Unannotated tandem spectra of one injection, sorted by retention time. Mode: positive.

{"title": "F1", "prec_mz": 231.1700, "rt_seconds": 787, "MZ": [109.1013, 133.0649, 135.0805, 147.0804, 149.0960, 161.0961, 173.0961, 175.1117, 175.1477, 189.1273, 202.1309, 203.1068, 203.1431], "relInt": [22, 14, 44, 28, 18, 40, 6, 100, 9, 55, 5, 7, 16]}

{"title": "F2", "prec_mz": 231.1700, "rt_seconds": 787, "MZ": [109.1429, 121.0840, 133.0849, 147.1418, 149.1926, 161.1255, 175.0193, 189.2263, 203.1978, 213.2337], "relInt": [20, 8, 4, 9, 17, 25, 100, 31, 9, 9]}

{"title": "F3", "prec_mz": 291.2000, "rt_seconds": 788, "MZ": [149.1349, 165.2011, 169.2159, 235.2725, 245.2835, 273.9618], "relInt": [8, 4, 100, 10, 8, 4]}

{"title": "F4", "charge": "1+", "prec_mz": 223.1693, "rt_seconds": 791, "MZ": [137.1244, 165.2043, 167.1697, 177.1146, 205.2146, 206.0544], "relInt": [7, 18, 12, 11, 100, 10]}

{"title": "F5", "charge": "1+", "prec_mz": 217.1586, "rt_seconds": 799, "MZ": [85.1129, 113.0709, 135.1343, 147.1640, 149.1446, 155.1789, 158.1207, 161.0996, 175.1681, 176.1027, 189.0847, 199.2543], "relInt": [4, 4, 29, 12, 11, 9, 18, 63, 60, 17, 23, 100]}

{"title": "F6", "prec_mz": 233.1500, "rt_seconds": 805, "MZ": [89.1170, 107.0956, 149.1250, 149.9110, 151.1309, 159.1980, 163.1937, 163.9038, 165.1547, 173.1747, 187.2117, 191.2202, 205.1428, 215.2343, 216.2208], "relInt": [6, 42, 100, 9, 7, 5, 72, 4, 4, 4, 7, 21, 32, 90, 6]}

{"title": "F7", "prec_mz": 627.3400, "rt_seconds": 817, "MZ": [474.7544, 487.5388, 514.6869, 515.6001, 526.8937, 527.6535, 541.7181, 551.6070, 553.6838, 554.6553, 564.6871, 567.5192, 569.6715, 571.6283, 582.5583, 595.6267, 597.8095, 609.0647, 609.7286, 610.7561, 612.7849, 618.8380], "relInt": [18, 20, 9, 100, 18, 11, 23, 6, 16, 17, 9, 31, 15, 7, 30, 10, 12, 11, 38, 14, 12, 16]}

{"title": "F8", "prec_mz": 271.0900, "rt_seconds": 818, "MZ": [145.1687, 147.0841, 149.1398, 197.2124, 201.2351, 224.2591, 225.2418, 227.2700, 229.0547, 243.3026, 252.3170, 253.2802], "relInt": [6, 6, 5, 6, 8, 4, 25, 10, 20, 17, 18, 100]}

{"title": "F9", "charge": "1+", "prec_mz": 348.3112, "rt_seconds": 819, "MZ": [303.3131, 304.0641, 330.3838], "relInt": [100, 5, 24]}

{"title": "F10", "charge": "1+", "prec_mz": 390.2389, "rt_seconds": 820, "MZ": [306.3424, 307.2968, 362.3928], "relInt": [100, 20, 6]}

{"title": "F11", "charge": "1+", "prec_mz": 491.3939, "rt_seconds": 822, "MZ": [337.4054, 379.4198, 380.0736, 392.4197, 431.3967, 473.5180, 482.3991], "relInt": [18, 100, 9, 5, 5, 9, 6]}

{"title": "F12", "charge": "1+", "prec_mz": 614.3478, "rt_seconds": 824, "MZ": [357.2882, 459.5574, 474.5655, 483.5466, 501.5720, 502.6036, 551.6231, 556.6449, 569.6354, 595.6946, 596.6710, 597.6338, 599.7729, 605.1827], "relInt": [8, 4, 18, 5, 100, 40, 4, 4, 7, 26, 23, 8, 14, 10]}

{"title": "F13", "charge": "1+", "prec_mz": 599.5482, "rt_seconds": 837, "MZ": [488.3872, 489.5957, 581.5138, 582.6540], "relInt": [100, 7, 6, 8]}

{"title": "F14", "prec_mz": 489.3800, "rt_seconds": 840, "MZ": [335.3355, 377.3472, 378.0161, 417.4432, 433.4186, 471.3852, 474.4717], "relInt": [22, 100, 7, 5, 8, 22, 9]}

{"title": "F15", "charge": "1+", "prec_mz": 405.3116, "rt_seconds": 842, "MZ": [169.1876, 170.1989, 292.2893, 387.4177], "relInt": [29, 100, 4, 21]}

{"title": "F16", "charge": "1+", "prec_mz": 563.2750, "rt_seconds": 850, "MZ": [339.3415, 430.4568, 450.5270, 451.5220, 462.5271, 487.5368, 489.5619, 499.5786, 503.5139, 504.4643, 505.5505, 506.7379, 507.5789, 517.5643, 518.4920, 527.5383, 531.4035, 533.6245, 544.6116, 545.5690, 546.5186, 554.2823], "relInt": [11, 13, 81, 95, 10, 19, 11, 11, 29, 11, 64, 12, 14, 14, 91, 11, 31, 13, 33, 100, 15, 17]}

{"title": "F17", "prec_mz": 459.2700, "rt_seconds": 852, "MZ": [347.1407, 403.2032, 459.2651], "relInt": [13, 100, 17]}

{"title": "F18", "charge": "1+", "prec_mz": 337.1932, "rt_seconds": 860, "MZ": [151.1707, 225.2329, 253.2037, 277.3304, 281.2939, 281.9821, 295.3623, 301.3397, 309.3266, 320.3217], "relInt": [4, 8, 6, 8, 100, 8, 4, 16, 58, 7]}

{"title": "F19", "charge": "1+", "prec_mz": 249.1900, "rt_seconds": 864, "MZ": [132.1493, 135.1328, 149.1953, 176.1590, 179.1762, 221.2570, 231.2794, 232.0923], "relInt": [11, 20, 14, 7, 23, 6, 100, 12]}

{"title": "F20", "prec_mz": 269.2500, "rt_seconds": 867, "MZ": [95.1168, 109.1082, 123.1458, 127.1672, 137.1321, 163.1793, 181.2181, 191.2293, 193.2026, 209.2101, 213.1731, 233.2828, 233.9165, 251.2672], "relInt": [5, 22, 32, 33, 19, 10, 5, 10, 5, 5, 11, 100, 8, 62]}

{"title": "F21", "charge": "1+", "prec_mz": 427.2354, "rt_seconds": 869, "MZ": [129.1325, 185.1369, 267.2939, 269.2968, 270.0929, 297.2770, 305.3406, 315.3193, 353.4211, 363.3789, 364.2860, 367.1857, 369.3734, 371.4065, 381.4287, 382.4356, 383.4148, 391.4711, 392.4543, 395.3938, 409.4369, 410.4146], "relInt": [10, 11, 7, 59, 6, 12, 7, 24, 6, 11, 9, 13, 11, 8, 27, 35, 7, 14, 7, 10, 100, 23]}

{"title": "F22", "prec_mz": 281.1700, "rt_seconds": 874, "MZ": [149.0876, 150.0957, 151.1447, 205.1874, 206.1908, 207.1631, 264.3124], "relInt": [7, 9, 11, 25, 40, 100, 6]}

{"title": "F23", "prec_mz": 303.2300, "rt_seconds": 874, "MZ": [139.1117, 149.0597, 181.1222, 233.1508, 285.1847, 303.2294], "relInt": [4, 9, 3, 73, 4, 100]}

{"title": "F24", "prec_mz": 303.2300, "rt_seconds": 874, "MZ": [149.1350, 181.1636, 219.1245, 233.2006, 247.2315, 257.2668, 275.2789, 285.3204], "relInt": [7, 13, 5, 100, 6, 6, 5, 25]}

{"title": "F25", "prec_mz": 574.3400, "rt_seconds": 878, "MZ": [301.3249, 419.4703, 460.5452, 461.5453, 462.4897, 473.4468, 490.4434, 511.5071, 513.4916, 514.3935, 515.5034, 516.4666, 517.4456, 528.5646, 529.5538, 538.4749, 539.4767, 542.4742, 545.8223, 555.5098, 556.5234, 557.5082], "relInt": [12, 12, 35, 97, 56, 15, 19, 26, 18, 23, 20, 34, 14, 11, 21, 12, 21, 23, 11, 21, 100, 22]}

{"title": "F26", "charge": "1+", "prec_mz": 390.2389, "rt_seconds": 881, "MZ": [306.2762, 307.2753, 362.3735], "relInt": [100, 18, 5]}

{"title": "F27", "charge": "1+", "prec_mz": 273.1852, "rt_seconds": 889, "MZ": [85.1209, 95.0994, 149.1706, 183.1505, 187.2305, 203.1152, 215.2590, 230.2557], "relInt": [5, 5, 100, 5, 5, 33, 35, 9]}

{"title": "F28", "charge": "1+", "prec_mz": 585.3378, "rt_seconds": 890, "MZ": [216.1608, 298.2790, 371.3239, 453.4503, 538.4760], "relInt": [46, 8, 100, 6, 11]}

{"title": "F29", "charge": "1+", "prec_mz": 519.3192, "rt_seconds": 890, "MZ": [100.0757, 124.1122, 136.0523, 170.1536, 182.1537, 184.0731, 184.1692, 202.1071, 218.1304, 302.1962, 379.1990, 383.2537, 407.2626, 419.2306, 453.3320, 456.3185, 483.3422, 519.3193], "relInt": [2, 1, 9, 1, 1, 3, 3, 1, 2, 2, 4, 4, 1, 22, 2, 5, 11, 100]}

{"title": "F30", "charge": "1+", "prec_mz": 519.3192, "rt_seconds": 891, "MZ": [379.4674, 383.3833, 407.4829, 419.4076, 453.4911, 473.5330, 483.5161, 501.5426], "relInt": [4, 4, 5, 25, 5, 6, 100, 6]}

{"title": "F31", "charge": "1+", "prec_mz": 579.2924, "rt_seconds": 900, "MZ": [301.2725, 302.2697, 536.5474, 561.5565, 562.6541, 563.6396, 571.3871], "relInt": [90, 100, 6, 8, 16, 6, 7]}

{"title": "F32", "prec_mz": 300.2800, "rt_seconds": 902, "MZ": [140.1432, 263.7327, 264.2349, 300.2768], "relInt": [49, 16, 2, 100]}

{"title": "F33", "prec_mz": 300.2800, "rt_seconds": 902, "MZ": [231.1049, 264.0507, 292.0490], "relInt": [7, 100, 41]}

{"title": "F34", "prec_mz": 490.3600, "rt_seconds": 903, "MZ": [104.1071, 133.0860, 146.9813, 335.2554, 360.2095, 361.2111, 377.2547, 378.2567, 431.2170, 473.3373], "relInt": [68, 8, 4, 5, 5, 9, 12, 11, 100, 4]}

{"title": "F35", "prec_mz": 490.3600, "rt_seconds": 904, "MZ": [377.4052, 431.3919, 472.5536, 473.5103], "relInt": [8, 4, 43, 100]}

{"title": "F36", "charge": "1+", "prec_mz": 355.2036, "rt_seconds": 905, "MZ": [231.1697, 287.2964, 299.2450, 299.8687, 337.4139], "relInt": [18, 100, 36, 4, 6]}

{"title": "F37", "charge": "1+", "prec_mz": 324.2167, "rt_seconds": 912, "MZ": [142.0151, 149.1513, 170.2154, 200.1548, 202.1852, 251.2307, 279.3001, 288.3476, 294.3289, 295.2730, 309.1159], "relInt": [5, 8, 4, 7, 11, 7, 100, 32, 6, 4, 5]}

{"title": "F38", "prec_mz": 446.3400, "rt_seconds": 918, "MZ": [90.0626, 121.0647, 122.0679, 133.0858, 134.0892, 135.0899, 140.1433, 165.0906, 166.0941, 209.1168, 210.1198, 228.1284, 277.2151, 278.2214, 279.2206, 315.1808, 316.1835, 317.1857, 344.2371, 362.2468, 428.3267, 429.3100], "relInt": [6, 16, 12, 33, 20, 7, 15, 19, 19, 7, 12, 7, 7, 8, 13, 11, 61, 100, 6, 6, 26, 32]}

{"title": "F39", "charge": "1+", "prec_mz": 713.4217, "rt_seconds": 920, "MZ": [123.1169, 159.0652, 216.1228, 242.1385, 298.2013, 499.3011, 713.4219], "relInt": [11, 4, 100, 6, 15, 13, 29]}

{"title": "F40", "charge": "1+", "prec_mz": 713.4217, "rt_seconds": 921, "MZ": [159.0947, 216.1455, 216.8752, 298.3040, 416.3401, 459.5041, 499.4465, 500.1673, 538.4709, 581.5288], "relInt": [6, 100, 8, 44, 14, 4, 99, 6, 10, 69]}

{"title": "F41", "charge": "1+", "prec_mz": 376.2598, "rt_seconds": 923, "MZ": [293.2723, 302.3719, 313.3405, 316.3730, 319.2405, 320.2981, 331.3634, 357.4102, 358.3560, 359.2723], "relInt": [21, 11, 6, 4, 4, 16, 11, 15, 100, 12]}

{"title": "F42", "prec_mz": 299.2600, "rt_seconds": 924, "MZ": [149.1446, 177.2195, 199.2082, 215.1219, 225.2006, 229.1929, 231.2487, 240.3026, 241.3033, 243.2457, 257.3015, 265.3198, 281.3501, 282.3393], "relInt": [13, 4, 21, 13, 5, 6, 5, 7, 5, 27, 5, 6, 80, 100]}

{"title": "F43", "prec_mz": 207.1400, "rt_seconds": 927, "MZ": [94.9258, 124.0881, 135.1734, 137.0150, 151.1116, 179.8918], "relInt": [12, 5, 13, 36, 100, 9]}

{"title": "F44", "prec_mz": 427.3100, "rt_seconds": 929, "MZ": [121.0648, 133.0859, 147.0803, 165.0909, 177.1118, 209.1170, 227.1277, 233.1897, 271.1534, 277.2162, 315.1800, 427.3037], "relInt": [91, 100, 15, 97, 13, 39, 9, 34, 10, 47, 96, 5]}

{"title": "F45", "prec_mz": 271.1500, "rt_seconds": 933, "MZ": [93.0700, 121.0648, 133.0859, 147.0804, 165.0909, 209.1169, 215.1431, 271.1476], "relInt": [7, 100, 19, 8, 45, 6, 5, 7]}

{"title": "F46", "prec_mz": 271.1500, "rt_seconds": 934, "MZ": [89.1242, 121.1320, 133.1136, 165.1793, 165.8838, 177.1403, 177.8067, 183.2090, 209.1699, 209.7985, 215.2606, 227.2597, 243.3006, 253.3119], "relInt": [26, 10, 27, 100, 6, 39, 4, 18, 50, 5, 11, 10, 7, 17]}

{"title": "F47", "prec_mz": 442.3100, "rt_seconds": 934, "MZ": [199.1816, 239.2201, 255.3218, 269.1584, 270.3305, 330.3427, 334.8574, 338.9472, 340.2623, 344.4146, 354.7224, 365.0909, 378.3515, 382.4112, 385.8400, 391.3275, 396.7890, 399.4885, 407.3676, 410.4322, 423.7545, 427.4603], "relInt": [27, 24, 63, 23, 35, 28, 33, 23, 23, 34, 48, 100, 32, 80, 74, 41, 84, 72, 50, 64, 50, 32]}

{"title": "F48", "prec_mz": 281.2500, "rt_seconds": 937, "MZ": [97.1127, 137.1312, 141.1471, 145.1923, 151.1494, 169.2202, 175.2180, 179.2304, 199.0187, 207.2400, 224.2680, 225.2285, 225.9402, 249.3109, 264.3043], "relInt": [43, 56, 28, 55, 52, 34, 21, 83, 14, 100, 52, 83, 15, 18, 88]}

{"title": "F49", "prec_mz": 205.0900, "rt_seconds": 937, "MZ": [135.1805, 149.1311, 161.2091, 163.2077, 188.1854], "relInt": [100, 87, 4, 56, 6]}

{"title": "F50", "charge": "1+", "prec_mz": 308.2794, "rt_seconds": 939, "MZ": [147.0589, 201.7644, 207.2335, 231.0076, 236.2985, 238.1818, 272.3198, 280.2856, 290.3127, 291.2958], "relInt": [4, 6, 6, 6, 9, 8, 5, 11, 100, 67]}

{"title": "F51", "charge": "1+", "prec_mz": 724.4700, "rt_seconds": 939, "MZ": [103.0391, 104.0424, 121.0648, 133.0859, 147.0652, 147.0805, 165.0909, 233.1900, 234.1932, 277.2164, 278.2196], "relInt": [100, 14, 6, 4, 8, 5, 7, 11, 10, 13, 14]}

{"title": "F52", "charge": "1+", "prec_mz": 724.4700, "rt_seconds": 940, "MZ": [191.1047, 233.2471, 234.2661, 235.1479, 236.1384, 277.2941, 278.2771, 279.1944, 280.2039, 303.3112, 304.2774, 321.3022, 322.3829, 323.2621, 324.2351, 367.3074, 411.3653, 593.4971, 594.4659, 595.4822, 706.5814, 707.6285], "relInt": [7, 6, 5, 28, 15, 26, 30, 17, 10, 4, 4, 14, 17, 10, 4, 5, 4, 9, 22, 7, 100, 30]}

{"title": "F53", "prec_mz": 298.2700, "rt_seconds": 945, "MZ": [280.3426, 281.3491], "relInt": [24, 100]}

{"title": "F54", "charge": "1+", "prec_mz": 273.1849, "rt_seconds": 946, "MZ": [135.1254, 150.0688, 153.1916, 173.2158, 190.0080, 191.1691, 203.1889, 215.2190, 217.2588, 217.9242, 232.2825], "relInt": [8, 4, 5, 8, 5, 11, 20, 14, 100, 15, 4]}

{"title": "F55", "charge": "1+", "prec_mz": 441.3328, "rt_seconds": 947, "MZ": [313.3688, 319.3524, 323.3755, 339.3384, 343.4229, 349.3975, 357.4029, 367.4203, 377.7262, 378.4330, 381.3743, 382.7122, 383.3970, 385.2371, 395.4076, 396.4219, 399.4620, 405.3963, 409.4767, 413.4845, 423.4216, 424.4150], "relInt": [6, 7, 7, 9, 12, 9, 6, 20, 11, 40, 42, 7, 15, 62, 22, 32, 10, 24, 11, 8, 100, 35]}

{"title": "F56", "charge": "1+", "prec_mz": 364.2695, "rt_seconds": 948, "MZ": [263.2055, 319.2620, 345.3438, 346.3528, 347.3243], "relInt": [11, 100, 5, 18, 5]}

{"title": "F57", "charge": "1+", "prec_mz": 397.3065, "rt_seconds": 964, "MZ": [135.1307, 208.2352, 225.2363, 271.3285, 275.3407, 323.3510, 340.8025, 351.4087, 361.4046, 365.3843, 368.7433, 379.4270], "relInt": [18, 16, 9, 5, 16, 5, 6, 10, 12, 8, 4, 100]}

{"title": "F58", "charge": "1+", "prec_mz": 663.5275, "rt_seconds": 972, "MZ": [524.5829, 542.6627, 550.6035, 551.5739, 558.6519, 588.7650, 600.7657, 607.5886, 616.7271, 631.6817], "relInt": [26, 9, 11, 81, 10, 8, 6, 100, 7, 28]}

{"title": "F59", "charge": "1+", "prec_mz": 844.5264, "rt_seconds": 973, "MZ": [227.2800, 487.4425, 659.7617, 732.8367, 827.0713, 827.7074], "relInt": [100, 9, 38, 4, 12, 42]}

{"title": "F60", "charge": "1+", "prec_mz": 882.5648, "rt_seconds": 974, "MZ": [216.1271, 298.2515, 385.3577, 416.3747, 467.4695, 499.4593, 581.5337, 585.5198, 668.5989, 699.6147, 731.6659, 750.6956, 864.7451, 865.7771], "relInt": [8, 27, 36, 4, 49, 38, 77, 20, 41, 44, 17, 100, 7, 12]}

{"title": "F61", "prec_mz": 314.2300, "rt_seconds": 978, "MZ": [258.3234, 272.0230, 282.3139, 296.3683, 297.2530], "relInt": [4, 5, 6, 100, 54]}

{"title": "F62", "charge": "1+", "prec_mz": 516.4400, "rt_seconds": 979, "MZ": [140.1212, 277.3215, 359.3086, 377.4390, 387.3138, 403.4979, 404.4426, 453.3985, 457.3751, 471.4546, 498.5238, 499.4222], "relInt": [9, 6, 43, 51, 7, 6, 100, 10, 67, 80, 17, 12]}

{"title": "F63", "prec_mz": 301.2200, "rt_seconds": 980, "MZ": [121.0762, 137.1696, 149.1169, 151.1937, 161.1609, 163.2141, 189.2393, 201.2519, 202.1442, 205.2372, 231.2846, 241.2662, 245.2439, 257.1379, 264.1911, 264.9884, 292.2965], "relInt": [7, 9, 37, 25, 31, 16, 32, 62, 6, 6, 21, 14, 54, 24, 100, 20, 27]}

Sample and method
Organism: Homo sapiens
Mass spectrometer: LTQ Orbitrap Velos
Preparation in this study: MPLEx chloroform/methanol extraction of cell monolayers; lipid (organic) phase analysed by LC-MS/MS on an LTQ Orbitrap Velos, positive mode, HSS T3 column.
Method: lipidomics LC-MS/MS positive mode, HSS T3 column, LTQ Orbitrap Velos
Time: 48 h
Material: primary human airway epithelial cells
Treatment: icMERS-CoV infection
Data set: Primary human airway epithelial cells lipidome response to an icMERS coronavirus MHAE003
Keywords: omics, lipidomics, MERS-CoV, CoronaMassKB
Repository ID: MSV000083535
